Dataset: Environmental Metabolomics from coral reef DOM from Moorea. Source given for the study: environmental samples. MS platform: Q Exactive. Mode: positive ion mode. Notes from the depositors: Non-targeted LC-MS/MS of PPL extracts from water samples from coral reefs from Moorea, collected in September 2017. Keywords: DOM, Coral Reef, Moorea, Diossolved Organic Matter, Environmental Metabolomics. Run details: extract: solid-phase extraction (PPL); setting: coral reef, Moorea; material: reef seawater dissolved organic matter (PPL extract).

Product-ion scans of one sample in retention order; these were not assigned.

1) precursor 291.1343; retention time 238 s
strong (>30%): 245.1295 291.1344
medium (5-30%): 124.0760 125.0965 200.1079 215.1197 228.1025 246.1129 259.1446 273.1237 274.1077
weak (<5%): 79.0546 81.0703 85.0652 95.0493 105.0701 107.0858 109.0653 119.0858 131.0858 133.1012 135.0806 136.0758 143.0858 145.1015 157.1015 159.1175 171.1170 185.0956 199.1120 202.1235 217.0980 230.1205 247.1458 259.1088 273.1591

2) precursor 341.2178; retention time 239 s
strong (>30%): 83.0495 89.0599 103.0755 109.0651 119.0859 123.0804 125.0965 135.0806 145.1016 147.0809 151.0755 157.1015 159.0815 159.1169 161.0963 173.0968 175.0756 185.0963 189.0912 199.1118 203.1068 215.1072 217.0863 217.1224 231.1028 249.1116 259.0968 259.1333 277.1081 295.1206 305.1029 305.1396 306.1357 323.1161 324.1467 341.2158

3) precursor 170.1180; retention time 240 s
strong (>30%): 79.0545 83.0857 97.1013 107.0856 124.1123 125.0962 135.0805 170.1178
medium (5-30%): 81.0701 86.0602 93.0700 100.0758 100.1122 109.1013 111.0805 117.0700 142.1228 152.1071 153.0912
weak (<5%): 82.0654 83.0494 84.0809 91.0543

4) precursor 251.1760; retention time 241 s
strong (>30%): 233.1655 251.1759
medium (5-30%): 205.1705
weak (<5%): 163.1235 164.1313 210.1106

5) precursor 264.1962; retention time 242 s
strong (>30%): 264.1964
medium (5-30%): 98.0967 107.0858 121.1015 124.1124 149.0966 167.1071
weak (<5%): 79.0546 81.0702 91.0543 93.0701 105.0702 119.0860 123.1171 125.0964 136.1125 165.1515 211.0974 218.1188 220.2065 229.1077 232.1459 246.0762 246.1129 246.1331 246.1515 246.1858

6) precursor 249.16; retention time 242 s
strong (>30%): 231.1499 249.1603
medium (5-30%): 203.1555 216.1263 227.1045
weak (<5%): 81.0712 155.0708 161.0965 188.1310 189.0909 203.1057 204.1030 204.1384 205.0914 231.1023

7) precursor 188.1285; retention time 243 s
strong (>30%): 107.0857 125.0963 170.1179
medium (5-30%): 79.0546 83.0858 97.1014 124.1124 135.0807 142.1230 152.1073 153.0913
weak (<5%): 81.0702 86.0603 93.0701 100.1123 109.1014 171.1019

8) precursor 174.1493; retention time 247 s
strong (>30%): 81.0702 93.0701 97.1014 121.1014 139.1120
medium (5-30%): 79.0546 83.0494 86.0603 95.0857 97.0650 100.0759 111.1171 114.1279 156.1387
weak (<5%): 83.0858 101.0599 114.0916 157.1227 174.1493

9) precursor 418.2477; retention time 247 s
strong (>30%): 77.0056 95.0160 145.0682 147.0473
medium (5-30%): 121.0317 165.0580 189.0944 191.0736 235.0999 365.1996
weak (<5%): 117.0912 118.0320 233.1208 277.1467

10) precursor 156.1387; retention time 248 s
strong (>30%): 81.0702 93.0701 97.0650 97.1014 100.0759 121.1014 139.1120 156.1387
medium (5-30%): 79.0546 83.0494 86.0603 95.0857 111.1171 114.0917 114.1280
weak (<5%): 84.0811 114.0553 138.1281

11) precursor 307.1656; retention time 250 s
strong (>30%): 289.1548 307.1657
medium (5-30%): 99.0442 125.0964 173.0962 191.0827 229.1364 247.1101 257.1293 261.1615 265.1188 275.1393 289.1174
weak (<5%): 83.0495 85.0651 93.0702 105.0700 107.0858 109.0650 119.0858 123.0808 124.0761 131.0858 133.1016 135.0809 145.1016 157.1016 159.1176 161.0965 171.1172 178.0868 187.1113 202.0869 215.1060 243.1348 261.1137

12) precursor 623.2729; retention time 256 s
strong (>30%): 289.1549 317.1139 623.2732
medium (5-30%): 240.1262 243.1141 257.0929 271.1089 277.1192 287.1387 299.1028 305.1501 605.2635
weak (<5%): 228.1029 239.1194 241.1344 245.0932 271.1446 288.1485 289.1206 291.1350

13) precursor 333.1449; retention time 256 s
strong (>30%): 301.1186
medium (5-30%): 270.1003 283.1078 333.1442
weak (<5%): 255.1128 272.1159 273.1240

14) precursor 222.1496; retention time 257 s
strong (>30%): 204.1389 222.1485
medium (5-30%): 94.0654 145.1016 176.1068 189.1153 190.0864 194.1181 204.1027
weak (<5%): 79.0546 80.0497 81.0702 93.0700 95.0856 101.0601 105.0703 106.0653 108.0810 138.0919 152.1074 159.1176 162.0544 162.0900 176.0703 176.1432 178.0863 180.1019 180.1390 190.1232 194.0809 204.0668

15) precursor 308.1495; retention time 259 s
strong (>30%): 290.1391 308.1494
medium (5-30%): 230.1181 258.1129 262.1442 276.1234
weak (<5%): 188.1066 202.1227

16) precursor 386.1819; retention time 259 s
strong (>30%): 87.0443 88.0760 114.0916 187.1448 287.1282 305.1022 305.1387 315.1228 323.1130 323.1500 333.0965 333.1338 351.1073 351.1450 369.1552
medium (5-30%): 172.1338 173.0967 203.1071 215.1074 215.1411 231.1018 241.1231 243.1380 245.1177 259.0982 259.1335 261.1135 269.1176 273.1133 277.1076 287.0922 289.1437 291.1235 333.1703 368.1304 369.1177

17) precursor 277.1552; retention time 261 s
strong (>30%): 232.1337 277.1552
medium (5-30%): 120.0810 121.0651 130.0866 147.1171 161.1328 189.1280 190.1230 204.1389
weak (<5%): 83.0495 105.0702 107.0858 109.0650 119.0858 129.0525 133.1013 135.0807 145.1014 147.0808 148.0761 150.0914 157.0765 157.1017 159.1172 161.0961 161.1079 162.0917 162.1279 176.1437 187.1114 189.0910 245.1296 259.1044 259.1413

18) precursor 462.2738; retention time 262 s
strong (>30%): 95.0161 147.0475
medium (5-30%): 77.0057 121.0319 145.0683 165.0582 189.0945 191.0738 409.2269
weak (<5%): 235.0998

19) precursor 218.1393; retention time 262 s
strong (>30%): 155.1071
medium (5-30%): 95.0858 97.0651 113.0964 115.0757 143.0708 150.0779 201.1127
weak (<5%): 151.0756 162.0779 169.0865 183.1021

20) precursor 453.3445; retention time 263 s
strong (>30%): 114.0916 209.1653 322.2493 435.3339 453.3445
medium (5-30%): 96.0809 113.1075 226.1919 227.1759 228.1598 340.2603
weak (<5%): 208.1812 321.2653 339.2762

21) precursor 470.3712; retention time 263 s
strong (>30%): 435.3340 453.3446
medium (5-30%): 96.0809 114.0916 209.1653 226.1920 228.1599 322.2494
weak (<5%): 113.1075 227.1759 339.2766 340.2606

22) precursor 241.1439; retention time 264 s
strong (>30%): 101.0236 123.1171 223.1335 241.1439
medium (5-30%): 85.0287 107.0858 109.0650 121.0651 121.1014 123.0808 125.0964 139.1121 165.0915 167.0708 205.1229
weak (<5%): 81.0702 93.0700 95.0857 97.0286 99.0443 109.1015 119.0857 131.0859 135.0808 137.0966 139.0757 147.0808 149.0603 149.0966 163.1122 167.1070 177.0919 181.0870 181.1223 223.0973

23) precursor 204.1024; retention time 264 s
strong (>30%): 130.0655 204.1025
medium (5-30%): 75.0445
weak (<5%): 158.0606 173.0840 187.0860

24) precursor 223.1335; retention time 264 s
strong (>30%): 101.0236 163.1121 167.0707 223.1313
medium (5-30%): 81.0702 91.0546 93.0702 95.0856 97.0651 105.0702 107.0857 109.0650 119.0856 121.0651 121.1014 123.0807 123.1170 125.0600 131.0858 133.1014 135.0808 135.1169 145.0652 145.1014 149.0238 149.0601 149.0966 159.0806 159.1173 161.0965 163.0756 165.0914 177.0910 177.1276 205.0853 205.1219

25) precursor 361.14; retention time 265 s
strong (>30%): 255.1136 273.1239 283.1082 301.1182 361.1402
medium (5-30%): 129.0185 173.0960 178.0865 199.1237 200.0944 213.1031 227.1181 241.0976 297.1163 315.1312 326.1319 333.1445 343.1275 343.1612
weak (<5%): 93.0701 95.0493 95.0857 97.0650 107.0858 109.0649 119.0859 121.0653 123.0805 135.0806 147.0811 157.1019 164.0714 169.1017 185.0815 315.1634 329.1499

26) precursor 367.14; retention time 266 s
strong (>30%): 109.0650 135.0807 143.0858 157.1016 159.0807 161.0969 171.1173 173.0970 185.0969 187.1127 199.1125 201.0911 203.1072 215.1077 229.1226 243.1020 243.1384 257.1181 261.1133 275.1297 285.1134 285.1489 289.1096 303.1247 303.1604 321.1353 331.1190 331.1554 335.1285 349.1318 349.1697 367.1425
medium (5-30%): 213.1274 217.1223 239.1091 313.1448

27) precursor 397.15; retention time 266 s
strong (>30%): 95.0493 109.0651 119.0856 137.0602 147.0811 161.0966 171.1174 173.0964 175.0759 185.0963 199.1119 203.1068 215.1071 217.1224 225.1289 227.1069 229.1217 241.1227 245.1168 269.1180 273.1133 283.1063 287.1288 297.1127 301.1129 315.1235 315.1592 333.1365 343.1164 343.1555 351.1477 361.1273 361.1703 362.1261 379.1378 380.1332

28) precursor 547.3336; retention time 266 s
strong (>30%): 89.0600 133.0863
medium (5-30%): 87.0444 177.1127
weak (<5%): 107.0707 131.0705 447.3482

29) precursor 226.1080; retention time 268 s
strong (>30%): 152.0711 194.0817
medium (5-30%): 122.0968 134.0603 226.1081
weak (<5%): 96.0810 124.0760 148.0758 166.0863 191.1074 208.1328

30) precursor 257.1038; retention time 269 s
strong (>30%): 186.1031 257.1039
medium (5-30%): 214.0981
weak (<5%): 93.0702 95.0493 95.0858 105.0548 105.0704 107.0857 109.0649 119.0859 121.0651 121.1015 123.0808 133.1015 135.0809 137.0967 147.0808 151.0759 159.0919 161.0967 165.0914 171.0798 175.0751 179.0713 179.1062 193.0852 193.1229 211.0968 221.1175 239.1193

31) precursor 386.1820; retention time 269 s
strong (>30%): 287.1284 305.1386 315.1232 323.1497 333.1338 351.1070 351.1451 369.1553
medium (5-30%): 104.0534 109.0652 119.0860 173.0961 199.1123 203.1070 215.1078 217.1214 227.1080 229.1237 241.1226 245.1174 259.0962 259.1336 263.1279 269.1178 273.1131 277.1079 277.1441 291.1229 305.1028 309.1337 315.1594 323.1128 333.0969 333.1705 369.1178 386.1876

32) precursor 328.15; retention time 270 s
strong (>30%): 149.0714 191.0820
medium (5-30%): 219.0773 251.1033
weak (<5%): 163.0873 293.1390

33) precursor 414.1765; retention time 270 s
strong (>30%): 273.1128 287.1287 315.1231 333.1337 343.1181 351.1452 361.1290 379.1395 379.1781 397.1493
medium (5-30%): 99.0444 135.0807 189.0917 203.1070 213.0919 215.1072 216.1388 227.1078 229.1234 231.1023 241.1240 243.1013 245.1161 269.1187 269.1521 271.1335 291.1235 297.1487 301.1078 305.1387 315.1595 319.1185 333.1704 337.1290 343.1551 361.1668

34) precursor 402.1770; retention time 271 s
strong (>30%): 261.1128 275.1284 303.1229 321.1338 331.1180 339.1449 349.1287 349.1661 367.1395 385.1494
medium (5-30%): 109.0653 173.0965 187.1115 215.1071 217.1226 219.1013 229.1221 233.1179 243.1015 247.0961 257.1176 259.1346 271.0974 285.1126 289.1074 293.1385 303.1588 307.1180 321.0973 325.1291 331.1548 335.1131 353.1242 367.1025 367.1774 402.1792

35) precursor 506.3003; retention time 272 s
strong (>30%): 95.0161 147.0475
medium (5-30%): 77.0057 121.0318 145.0683 165.0581 189.0945 191.0738 235.1000
weak (<5%): 453.2520

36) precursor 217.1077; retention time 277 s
strong (>30%): 111.0443 155.0706 173.0813 217.1073
medium (5-30%): 83.0494 89.0599 101.0599 127.0756 129.0548 143.0858 157.1017 171.0806 171.1170 199.0967
weak (<5%): 81.0701 83.0857 85.0650 87.0443 93.0702 95.0495 97.0649 105.0702 107.0857 111.0805 121.0652 125.0600 139.0755 145.1016 147.0808 149.0601 167.0706 175.0751 189.0914 189.1277 199.0762 199.1129

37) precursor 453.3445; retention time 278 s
strong (>30%): 100.1122 209.1653 435.3338 453.3445
medium (5-30%): 182.1543 210.1492 226.1918 326.2805 336.2285
weak (<5%): 83.0858 100.0759 110.0602 111.0442 117.1388 127.0868 128.0708 139.0868 140.0708 192.1389 227.1759 228.1597 308.2694 335.2448 343.3074 417.3235

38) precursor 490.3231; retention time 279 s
strong (>30%): 89.0599 103.0755 133.0862 147.1018
medium (5-30%): 87.0443 177.1125 447.3466 473.2956
weak (<5%): 83.0493 95.0492 109.0649 113.0594 117.0912 131.0704 135.0808 151.0757 163.0758 191.1281 221.1394 345.1317 391.1380 409.1497 455.1486

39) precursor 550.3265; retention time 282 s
strong (>30%): 95.0161 147.0475
medium (5-30%): 77.0057 121.0319 145.0683 165.0582 189.0946 191.0738 235.1000
weak (<5%): 89.0599 117.0911 497.2794

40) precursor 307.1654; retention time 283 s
strong (>30%): 138.0917 164.0710
medium (5-30%): 124.0759 136.0760 152.0710 170.0816 182.0817 307.1631
weak (<5%): 107.0858 109.0650 119.0858 126.0917 145.1015 187.1122 243.1381 289.1516
